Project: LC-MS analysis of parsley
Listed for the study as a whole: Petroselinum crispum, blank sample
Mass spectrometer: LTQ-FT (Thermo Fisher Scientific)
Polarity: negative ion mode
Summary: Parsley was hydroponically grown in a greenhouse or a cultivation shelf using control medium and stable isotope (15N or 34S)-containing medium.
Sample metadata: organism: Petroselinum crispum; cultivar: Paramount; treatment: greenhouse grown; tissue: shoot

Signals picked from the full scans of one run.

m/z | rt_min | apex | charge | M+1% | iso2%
613.9191 | 43.42 | 1.9e4 | - | - | -
1051.3878 | 43.45 | 8.6e4 | 1 | 48 | 22
545.1882 | 43.45 | 7.7e4 | 1 | 26 | -
1027.4029 | 43.45 | 6.2e4 | 1 | 53 | 15
581.6213 | 43.45 | 2.7e4 | - | - | -
889.3711 | 43.48 | 6.2e4 | 1 | 53 | 13
547.2039 | 43.48 | 5.4e4 | 1 | 20 | -
383.1352 | 43.48 | 5.3e4 | 1 | 18 | -
1179.3630 | 43.48 | 4.8e4 | 1 | 57 | 31
341.1246 | 43.48 | 3.9e4 | 1 | 18 | -
1011.4654 | 43.48 | 3.0e4 | 1 | 59 | -
825.2103 | 43.48 | 2.8e4 | 1 | 42 | -
957.2884 | 43.48 | 2.1e4 | 1 | 34 | -
783.2355 | 43.48 | 1.8e4 | 1 | 47 | -
1085.3873 | 43.52 | 8.3e4 | 1 | 63 | 19
905.3088 | 43.52 | 8.2e4 | 1 | 51 | 11
463.1826 | 43.52 | 7.2e4 | 1 | 25 | -
1093.4345 | 43.52 | 7.0e4 | 1 | 50 | 20
975.2993 | 43.52 | 5.7e4 | 1 | 49 | -
913.3724 | 43.52 | 2.7e4 | 1 | 43 | -
1069.4510 | 43.52 | 2.5e4 | 1 | 43 | -
771.2350 | 43.52 | 1.9e4 | - | - | -
753.2250 | 43.55 | 2.3e4 | 1 | 43 | -
349.1872 | 43.55 | 2.2e4 | - | - | -
977.2573 | 43.58 | 6.1e4 | 1 | 48 | 15
433.2084 | 43.58 | 3.1e4 | 1 | 19 | -
650.0391 | 43.58 | 2.7e4 | - | - | -
535.3129 | 43.58 | 2.2e4 | 1 | 24 | -
1007.2675 | 43.58 | 1.8e4 | 1 | 51 | -
1059.3211 | 43.61 | 4.9e4 | 1 | 46 | 28
989.3295 | 43.61 | 4.9e4 | 1 | 62 | -
973.3921 | 43.61 | 3.8e4 | 1 | 45 | -
855.2573 | 43.61 | 3.6e4 | 1 | 36 | -
581.6247 | 43.61 | 2.6e4 | - | - | -
837.2461 | 43.61 | 2.5e4 | 1 | 52 | -
711.1779 | 43.64 | 4.1e4 | 1 | 37 | -
443.1927 | 43.64 | 3.1e4 | 1 | 21 | -
863.3194 | 43.64 | 2.0e4 | 1 | 37 | -
693.2332 | 43.67 | 7.3e4 | 1 | 32 | -
651.2674 | 43.67 | 3.9e4 | 1 | 37 | -
856.3627 | 43.67 | 2.5e4 | 1 | 41 | -
581.1882 | 43.67 | 2.2e4 | 1 | 37 | -
650.0287 | 43.67 | 2.2e4 | - | - | -
521.2033 | 43.71 | 8.6e4 | 1 | 27 | -
639.1571 | 43.71 | 8.0e4 | 1 | 32 | -
619.1881 | 43.71 | 6.7e4 | 1 | 25 | -
355.0860 | 43.71 | 5.3e4 | 1 | 19 | -
581.6109 | 43.71 | 2.3e4 | - | - | -
469.1270 | 43.71 | 2.2e4 | - | - | -
485.2245 | 43.71 | 2.0e4 | - | - | -
649.2349 | 43.71 | 1.9e4 | - | - | -
857.4026 | 43.75 | 1.0e5 | 1 | 48 | -
931.3456 | 43.75 | 4.9e4 | 1 | 41 | -
825.2284 | 43.75 | 4.3e4 | 1 | 52 | -
935.4131 | 43.75 | 3.6e4 | 1 | 41 | -
991.3456 | 43.75 | 2.9e4 | 1 | 51 | -
1089.3302 | 43.75 | 1.9e4 | 1 | 46 | -
465.2710 | 43.78 | 9.6e4 | 1 | 19 | -
901.2986 | 43.78 | 4.2e4 | 1 | 47 | -
413.1456 | 43.78 | 1.9e4 | - | - | -
593.1517 | 43.78 | 1.9e4 | - | - | -
595.2246 | 43.82 | 5.2e4 | - | - | -
325.0933 | 43.82 | 2.7e4 | 1 | 23 | -
887.3190 | 43.86 | 3.3e4 | 1 | 53 | -
581.3184 | 43.86 | 2.6e4 | - | - | -
637.1412 | 43.89 | 9.9e4 | 1 | 25 | -
1017.4400 | 43.89 | 2.7e4 | 1 | 42 | -
1165.3264 | 43.89 | 2.0e4 | 1 | 46 | -
597.1826 | 43.89 | 1.9e4 | 1 | 20 | -
417.1770 | 43.93 | 3.5e4 | 1 | 21 | -
373.1871 | 43.93 | 3.3e4 | 1 | 18 | -
581.5887 | 43.93 | 1.9e4 | - | - | -
695.3492 | 43.96 | 9.0e4 | 1 | 32 | -
647.2194 | 43.96 | 4.5e4 | 1 | 33 | -
893.2926 | 43.96 | 3.5e4 | 1 | 43 | -
923.3038 | 43.99 | 6.9e4 | 1 | 47 | 11
665.3025 | 43.99 | 4.3e4 | 1 | 37 | -
593.2089 | 43.99 | 3.2e4 | 1 | 32 | -
547.1310 | 43.99 | 3.1e4 | 1 | 22 | -
526.2148 | 43.99 | 2.2e4 | - | - | -
725.2672 | 43.99 | 2.1e4 | 1 | 48 | -
711.3441 | 43.99 | 2.1e4 | 1 | 32 | -
503.1411 | 43.99 | 1.9e4 | 1 | 25 | -
567.2660 | 44.03 | 5.5e4 | 1 | 26 | -
727.3024 | 44.03 | 4.8e4 | 1 | 28 | -
631.2610 | 44.03 | 2.2e4 | 1 | 34 | -
613.9281 | 44.03 | 1.8e4 | - | - | -
521.2607 | 44.03 | 1.8e4 | 1 | 24 | -
320.1506 | 44.07 | 5.9e4 | 1 | 13 | -
461.2396 | 44.07 | 2.2e4 | - | - | -
569.2241 | 44.10 | 6.0e4 | 1 | 25 | -
787.2090 | 44.10 | 5.5e4 | 1 | 43 | -
523.2190 | 44.10 | 4.5e4 | 1 | 26 | -
519.1723 | 44.10 | 3.9e4 | 1 | 29 | -
371.1713 | 44.10 | 3.0e4 | - | - | -
619.2609 | 44.13 | 2.3e4 | 1 | 38 | -
526.2320 | 44.13 | 2.1e4 | - | - | -
429.2133 | 44.13 | 2.1e4 | - | - | -
311.0987 | 44.17 | 5.5e4 | 1 | 11 | -
545.2246 | 44.17 | 3.2e4 | 1 | 32 | -
581.6236 | 44.17 | 2.4e4 | - | - | -
650.0502 | 44.17 | 2.0e4 | - | - | -
564.2301 | 44.17 | 1.9e4 | - | - | -
917.4027 | 44.21 | 8.1e4 | 1 | 41 | 16
999.4084 | 44.21 | 3.9e4 | 1 | 45 | -
1121.4285 | 44.21 | 1.9e4 | 1 | 49 | -
415.1613 | 44.25 | 3.7e4 | 1 | 22 | -
681.2250 | 44.25 | 2.8e4 | 1 | 28 | -
647.2921 | 44.25 | 1.9e4 | 1 | 31 | -
771.2713 | 44.28 | 7.1e4 | 1 | 35 | 6
371.1715 | 44.28 | 5.0e4 | 1 | 21 | -
853.2777 | 44.28 | 2.2e4 | 1 | 50 | -
535.1825 | 44.32 | 3.5e4 | 1 | 31 | 18
343.0686 | 44.32 | 3.1e4 | 1 | 20 | -
875.2980 | 44.32 | 2.2e4 | 1 | 38 | -
269.1035 | 44.32 | 2.0e4 | - | - | -
717.2609 | 44.32 | 2.0e4 | - | - | -
729.3915 | 44.32 | 2.0e4 | 1 | 39 | -
711.2141 | 44.36 | 7.7e4 | 1 | 36 | -
591.1722 | 44.36 | 4.5e4 | 1 | 25 | -
715.3753 | 44.36 | 3.6e4 | 1 | 33 | -
361.1508 | 44.36 | 2.9e4 | 1 | 15 | -
581.6327 | 44.36 | 2.5e4 | - | - | -
650.0597 | 44.36 | 2.1e4 | - | - | -
355.1037 | 44.36 | 2.1e4 | - | - | -
821.3810 | 44.39 | 5.7e4 | 1 | 36 | -
699.1787 | 44.39 | 3.7e4 | 1 | 36 | -
433.1144 | 44.42 | 3.9e4 | 1 | 24 | -
631.1882 | 44.42 | 3.0e4 | 1 | 30 | -
703.2272 | 44.42 | 2.0e4 | 1 | 35 | -
857.4028 | 44.46 | 5.9e4 | 1 | 46 | -
935.2462 | 44.46 | 4.9e4 | 1 | 47 | 20
633.2403 | 44.46 | 3.6e4 | 1 | 26 | -
657.2035 | 44.46 | 2.2e4 | 1 | 29 | -
809.3460 | 44.46 | 2.1e4 | 1 | 51 | 24
613.9415 | 44.46 | 2.0e4 | - | - | -
762.2694 | 44.46 | 1.9e4 | 1 | 34 | -
373.1507 | 44.46 | 1.8e4 | - | - | -
923.2114 | 44.49 | 8.9e4 | 1 | 40 | 12
625.1412 | 44.49 | 8.5e4 | 1 | 27 | -
741.2605 | 44.49 | 4.6e4 | 1 | 28 | -
299.0789 | 44.49 | 4.2e4 | 1 | 18 | -
343.0687 | 44.49 | 4.1e4 | - | - | -
417.2134 | 44.49 | 3.6e4 | 1 | 20 | -
583.3340 | 44.49 | 2.8e4 | 1 | 32 | -
526.2388 | 44.49 | 2.5e4 | - | - | -
609.1465 | 44.52 | 9.2e4 | 1 | 26 | -
537.3285 | 44.52 | 2.0e4 | - | - | -
421.1144 | 44.52 | 1.9e4 | - | - | -
295.0826 | 44.52 | 1.9e4 | - | - | -
729.2257 | 44.56 | 6.8e4 | 1 | 29 | -
755.1828 | 44.56 | 4.9e4 | 1 | 28 | -
673.2346 | 44.56 | 2.5e4 | 1 | 31 | -
485.1670 | 44.56 | 2.4e4 | 1 | 25 | -
348.1206 | 44.56 | 2.4e4 | - | - | -
801.3186 | 44.56 | 1.9e4 | 1 | 58 | -
433.2083 | 44.56 | 1.9e4 | - | - | -
375.1663 | 44.60 | 8.3e4 | 1 | 19 | -
665.1360 | 44.60 | 5.3e4 | 1 | 31 | -
467.1200 | 44.60 | 3.2e4 | - | - | -
621.1463 | 44.60 | 2.9e4 | 1 | 22 | -
857.1997 | 44.60 | 2.5e4 | 1 | 33 | -
781.2192 | 44.60 | 2.2e4 | - | - | -
635.1256 | 44.60 | 2.2e4 | 1 | 30 | -
761.3239 | 44.60 | 1.9e4 | 1 | 37 | -
1069.3044 | 44.60 | 1.9e4 | 1 | 60 | -
1017.4397 | 44.64 | 4.5e4 | 1 | 51 | -
733.2742 | 44.64 | 4.4e4 | 1 | 37 | -
817.3133 | 44.64 | 3.3e4 | 1 | 38 | -
526.2473 | 44.64 | 2.2e4 | - | - | -
761.2662 | 44.68 | 4.9e4 | - | - | -
373.1869 | 44.68 | 3.5e4 | - | - | -
547.1673 | 44.68 | 3.3e4 | 1 | 21 | -
511.2400 | 44.68 | 2.5e4 | 1 | 22 | -
619.2610 | 44.68 | 2.3e4 | 1 | 26 | -
725.2673 | 44.68 | 2.1e4 | 1 | 40 | -
771.1985 | 44.71 | 8.6e4 | 1 | 31 | 6
725.1932 | 44.71 | 6.9e4 | 1 | 30 | 10
709.2726 | 44.71 | 6.1e4 | 1 | 33 | -
945.4182 | 44.71 | 5.6e4 | 1 | 41 | 9
803.3340 | 44.71 | 3.2e4 | 1 | 42 | -
1063.2578 | 44.71 | 2.4e4 | 1 | 50 | -
547.2038 | 44.75 | 3.8e4 | 1 | 29 | -
787.3601 | 44.75 | 3.1e4 | 1 | 35 | -
471.1513 | 44.75 | 2.5e4 | 1 | 24 | -
923.2467 | 44.75 | 1.8e4 | - | - | -
651.2674 | 44.79 | 4.3e4 | 1 | 34 | -
463.0886 | 44.79 | 2.5e4 | - | - | -
581.6599 | 44.79 | 2.4e4 | - | - | -
651.1569 | 44.79 | 2.2e4 | 1 | 33 | -
765.3005 | 44.79 | 2.2e4 | 1 | 43 | -
526.2663 | 44.79 | 2.1e4 | - | - | -
975.4291 | 44.79 | 2.1e4 | 1 | 52 | -
650.0902 | 44.79 | 2.0e4 | - | - | -
609.2194 | 44.79 | 1.8e4 | 1 | 36 | -
695.1462 | 44.83 | 9.6e4 | 1 | 33 | 8
1019.4553 | 44.83 | 8.2e4 | 1 | 38 | 14
783.3653 | 44.83 | 3.1e4 | 1 | 32 | -
663.2874 | 44.83 | 2.0e4 | - | - | -
383.1352 | 44.86 | 7.0e4 | 1 | 17 | -
417.1770 | 44.86 | 7.0e4 | 1 | 17 | -
835.3603 | 44.86 | 5.0e4 | 1 | 45 | -
419.1927 | 44.86 | 4.1e4 | 1 | 19 | -
587.1988 | 44.86 | 3.5e4 | 1 | 28 | -
1093.3629 | 44.86 | 3.4e4 | 1 | 47 | -
877.2982 | 44.86 | 2.7e4 | 1 | 50 | -
855.3876 | 44.86 | 2.5e4 | 1 | 34 | -
549.2195 | 44.86 | 2.2e4 | - | - | -
631.2247 | 44.90 | 4.9e4 | 1 | 36 | -
736.1916 | 44.90 | 4.7e4 | 1 | 41 | -
369.1195 | 44.90 | 2.2e4 | - | - | -
1203.3785 | 44.94 | 3.5e4 | 1 | 60 | 18
526.2477 | 44.94 | 2.0e4 | - | - | -
943.4026 | 44.97 | 5.4e4 | 1 | 41 | -
683.1830 | 44.97 | 4.2e4 | 1 | 29 | -
623.1407 | 44.97 | 3.8e4 | 1 | 35 | -
881.4022 | 44.97 | 3.2e4 | 1 | 43 | -
729.3915 | 44.97 | 2.4e4 | 1 | 37 | -
559.1673 | 45.00 | 8.0e4 | 1 | 24 | -
463.2189 | 45.00 | 6.3e4 | 1 | 23 | -
727.3027 | 45.00 | 6.1e4 | 1 | 31 | 9
477.1982 | 45.00 | 2.8e4 | - | - | -
650.0750 | 45.00 | 2.6e4 | - | - | -
613.9590 | 45.00 | 2.2e4 | - | - | -
736.7443 | 45.00 | 1.9e4 | - | - | -
963.3711 | 45.03 | 3.5e4 | 1 | 53 | 20
581.6450 | 45.03 | 2.9e4 | - | - | -
1179.4351 | 45.03 | 2.4e4 | 1 | 77 | -
865.4078 | 45.03 | 2.0e4 | - | - | -
1013.4820 | 45.03 | 1.8e4 | - | - | -
566.2458 | 45.07 | 5.0e4 | 1 | 19 | -
465.2709 | 45.07 | 4.5e4 | 1 | 23 | -
891.4235 | 45.07 | 3.8e4 | 1 | 32 | -
539.2271 | 45.07 | 2.7e4 | 1 | 26 | 27
917.4035 | 45.07 | 2.1e4 | 1 | 57 | -
1107.4129 | 45.07 | 1.9e4 | - | - | -
935.4131 | 45.10 | 4.7e4 | 1 | 47 | 14
589.2505 | 45.10 | 4.7e4 | 1 | 32 | -
1053.5128 | 45.10 | 4.4e4 | 1 | 55 | -
581.6298 | 45.10 | 2.9e4 | - | - | -
526.2362 | 45.10 | 2.8e4 | - | - | -
613.9385 | 45.10 | 2.2e4 | - | - | -
969.5276 | 45.10 | 2.0e4 | 1 | 58 | -
919.4184 | 45.13 | 6.9e4 | 1 | 42 | -
1007.4331 | 45.13 | 2.1e4 | 1 | 54 | -
1315.4522 | 45.13 | 2.1e4 | 1 | 61 | -
690.6806 | 45.13 | 2.1e4 | - | - | -
480.4755 | 45.13 | 1.9e4 | - | - | -
552.5469 | 45.13 | 1.8e4 | - | - | -
767.2041 | 45.16 | 4.4e4 | - | - | -
603.1934 | 45.16 | 3.3e4 | 1 | 33 | -
923.2469 | 45.16 | 2.1e4 | 1 | 46 | -
875.3559 | 45.16 | 2.1e4 | 1 | 43 | -
589.2899 | 45.19 | 9.3e4 | 1 | 20 | -
665.3422 | 45.19 | 8.0e4 | 1 | 23 | -
991.4395 | 45.19 | 2.0e4 | - | - | -
733.2193 | 45.22 | 7.7e4 | 1 | 25 | -
977.4441 | 45.22 | 5.2e4 | 1 | 36 | -
371.1714 | 45.22 | 4.1e4 | 1 | 23 | -
769.3866 | 45.22 | 3.4e4 | 1 | 39 | -
581.6177 | 45.22 | 2.7e4 | - | - | -
415.1613 | 45.22 | 2.3e4 | - | - | -
669.2402 | 45.22 | 2.1e4 | - | - | -
727.3757 | 45.22 | 1.8e4 | 1 | 42 | -
585.1829 | 45.26 | 4.5e4 | 1 | 25 | -
653.1512 | 45.29 | 4.3e4 | - | - | -
526.2270 | 45.29 | 2.5e4 | - | - | -
667.1516 | 45.29 | 2.1e4 | 1 | 31 | -
613.9297 | 45.29 | 2.0e4 | - | - | -
650.0275 | 45.29 | 1.9e4 | - | - | -
1017.4397 | 45.32 | 8.6e4 | 1 | 50 | -
485.1668 | 45.32 | 6.3e4 | 1 | 24 | -
697.1615 | 45.32 | 3.7e4 | 1 | 30 | -
811.3600 | 45.32 | 3.0e4 | 1 | 41 | -
827.2974 | 45.32 | 2.8e4 | 1 | 40 | -
651.2673 | 45.32 | 2.5e4 | - | - | -
1247.3109 | 45.32 | 2.2e4 | 1 | 83 | -
869.3084 | 45.32 | 1.9e4 | 1 | 53 | -
699.3805 | 45.35 | 5.7e4 | 1 | 31 | -
883.3810 | 45.35 | 3.8e4 | 1 | 48 | -
547.2038 | 45.35 | 3.6e4 | 1 | 30 | -
581.6093 | 45.35 | 3.0e4 | - | - | -
526.2192 | 45.35 | 2.6e4 | - | - | -
650.0391 | 45.35 | 2.5e4 | - | - | -
813.3763 | 45.35 | 2.4e4 | 1 | 43 | -
735.2435 | 45.35 | 2.2e4 | 1 | 36 | -
613.9207 | 45.35 | 2.2e4 | - | - | -
690.6609 | 45.35 | 2.1e4 | - | - | -
736.7022 | 45.35 | 2.0e4 | - | - | -
697.3647 | 45.38 | 8.6e4 | 1 | 34 | -
1019.4557 | 45.38 | 8.4e4 | 1 | 47 | 14
635.1258 | 45.38 | 6.6e4 | 1 | 31 | -
813.1866 | 45.38 | 3.8e4 | 1 | 45 | -
763.2670 | 45.38 | 3.7e4 | 1 | 34 | -
781.3499 | 45.38 | 3.7e4 | 1 | 37 | -
480.4690 | 45.38 | 1.9e4 | - | - | -
567.1721 | 45.41 | 5.5e4 | 1 | 34 | -
611.1620 | 45.41 | 3.5e4 | 1 | 26 | -
593.2818 | 45.41 | 3.3e4 | 1 | 31 | -
1089.3307 | 45.41 | 2.6e4 | - | - | -
693.2771 | 45.41 | 2.5e4 | 1 | 37 | -
375.1663 | 45.44 | 8.0e4 | 1 | 18 | -
526.2330 | 45.44 | 3.1e4 | - | - | -
650.0484 | 45.44 | 2.8e4 | - | - | -
839.2980 | 45.44 | 2.3e4 | - | - | -
1195.3011 | 45.44 | 2.3e4 | 1 | 40 | -
736.7192 | 45.44 | 2.1e4 | - | - | -
761.2517 | 45.48 | 8.0e4 | 1 | 37 | -
515.1773 | 45.48 | 7.4e4 | 1 | 19 | -
827.3549 | 45.48 | 6.5e4 | 1 | 34 | -
561.1831 | 45.48 | 4.2e4 | 1 | 30 | -
425.1456 | 45.48 | 4.1e4 | - | - | -
549.2195 | 45.48 | 4.0e4 | - | - | -
549.1833 | 45.48 | 2.6e4 | - | - | -
497.1669 | 45.48 | 2.2e4 | - | - | -
526.2402 | 45.48 | 2.0e4 | - | - | -
919.3455 | 45.48 | 1.8e4 | - | - | -
465.2710 | 45.51 | 8.9e4 | 1 | 23 | -
933.3245 | 45.51 | 8.7e4 | 1 | 43 | -
761.3243 | 45.51 | 8.0e4 | 1 | 38 | -
1247.3684 | 45.51 | 6.0e4 | 1 | 60 | 24
1125.2945 | 45.51 | 5.4e4 | 1 | 42 | -
947.3393 | 45.51 | 4.1e4 | 1 | 48 | -
567.3390 | 45.51 | 4.0e4 | 1 | 34 | -
781.2193 | 45.51 | 3.4e4 | 1 | 52 | -
807.2930 | 45.51 | 2.7e4 | - | - | -
997.3194 | 45.51 | 2.4e4 | 1 | 48 | -
599.2560 | 45.51 | 1.9e4 | - | - | -
913.2625 | 45.55 | 6.3e4 | 1 | 43 | -
1227.3055 | 45.55 | 6.2e4 | 1 | 52 | -
897.4337 | 45.55 | 4.5e4 | 1 | 42 | -
741.2622 | 45.55 | 3.1e4 | 1 | 33 | -
465.1985 | 45.55 | 3.0e4 | - | - | -
857.3088 | 45.55 | 2.7e4 | - | - | -
849.3408 | 45.55 | 2.7e4 | - | - | -
933.4340 | 45.55 | 2.2e4 | 1 | 69 | -
659.1836 | 45.58 | 6.2e4 | 1 | 22 | -
927.2785 | 45.58 | 6.1e4 | 1 | 35 | -
877.3707 | 45.58 | 5.5e4 | 1 | 45 | -
1105.2327 | 45.58 | 3.5e4 | 1 | 55 | -
935.4133 | 45.58 | 3.3e4 | - | - | -
1257.3186 | 45.58 | 2.7e4 | - | - | -
525.1833 | 45.58 | 2.4e4 | - | - | -
1295.4857 | 45.58 | 2.4e4 | 1 | 65 | -
1285.3484 | 45.58 | 2.4e4 | - | - | -
862.2054 | 45.58 | 2.4e4 | - | - | -
947.4133 | 45.58 | 2.2e4 | - | - | -
345.1559 | 45.61 | 4.6e4 | - | - | -
581.6327 | 45.61 | 3.7e4 | - | - | -
617.1732 | 45.61 | 2.9e4 | - | - | -
1091.3478 | 45.61 | 2.9e4 | 1 | 42 | -
985.3207 | 45.61 | 2.5e4 | - | - | -
935.3407 | 45.61 | 2.4e4 | - | - | -
1065.4052 | 45.61 | 2.4e4 | 1 | 44 | -
877.2983 | 45.61 | 2.4e4 | - | - | -
1243.3600 | 45.61 | 2.1e4 | - | - | -
1255.3617 | 45.64 | 9.3e4 | 1 | 75 | 22
1275.4227 | 45.64 | 7.4e4 | 1 | 54 | 25
1117.2911 | 45.64 | 6.5e4 | 1 | 43 | -
633.2409 | 45.64 | 5.9e4 | 1 | 33 | -
1045.3420 | 45.64 | 5.3e4 | 1 | 49 | -
1127.3116 | 45.64 | 4.6e4 | 1 | 49 | -
589.2509 | 45.64 | 2.9e4 | - | - | -
1029.2743 | 45.64 | 2.7e4 | - | - | -
413.0974 | 45.64 | 2.2e4 | - | - | -
920.2460 | 45.64 | 2.1e4 | - | - | -
937.2834 | 45.64 | 2.0e4 | - | - | -
1071.2861 | 45.68 | 6.7e4 | 1 | 45 | -
1223.2968 | 45.68 | 5.9e4 | 1 | 57 | -
650.0351 | 45.68 | 5.9e4 | - | - | -
651.1574 | 45.68 | 5.4e4 | 1 | 42 | -
1333.4650 | 45.68 | 5.2e4 | 1 | 49 | -
1097.3008 | 45.68 | 4.7e4 | 1 | 53 | -
1235.2983 | 45.68 | 4.6e4 | 1 | 69 | -
885.3041 | 45.68 | 2.3e4 | - | - | -
827.2622 | 45.68 | 2.2e4 | - | - | -
613.6963 | 45.68 | 2.2e4 | - | - | -
1348.9369 | 45.68 | 2.1e4 | - | - | -
502.3028 | 45.68 | 2.1e4 | - | - | -
1354.0162 | 45.68 | 2.1e4 | - | - | -
1163.2751 | 45.68 | 2.0e4 | - | - | -
1371.4467 | 45.72 | 9.1e4 | 1 | 64 | 39
469.1274 | 45.72 | 8.7e4 | - | - | -
621.1471 | 45.72 | 8.5e4 | 1 | 26 | -
1103.3839 | 45.72 | 6.9e4 | 1 | 50 | -
526.2511 | 45.72 | 6.7e4 | - | - | -
1281.3399 | 45.72 | 6.6e4 | 1 | 65 | 34
650.0677 | 45.72 | 6.3e4 | - | - | -
1129.3283 | 45.72 | 5.8e4 | 1 | 58 | 26
613.9547 | 45.72 | 5.5e4 | - | - | -
519.2157 | 45.72 | 4.4e4 | 1 | 35 | -
552.5607 | 45.72 | 4.1e4 | - | - | -
1087.3167 | 45.72 | 3.2e4 | - | - | -
442.0543 | 45.72 | 2.9e4 | - | - | -
902.2711 | 45.72 | 2.6e4 | - | - | -
409.3100 | 45.72 | 2.4e4 | - | - | -
176.2523 | 45.72 | 2.4e4 | - | - | -
381.0820 | 45.72 | 2.3e4 | - | - | -
1004.6326 | 45.72 | 2.2e4 | - | - | -
1227.8704 | 45.72 | 2.1e4 | - | - | -
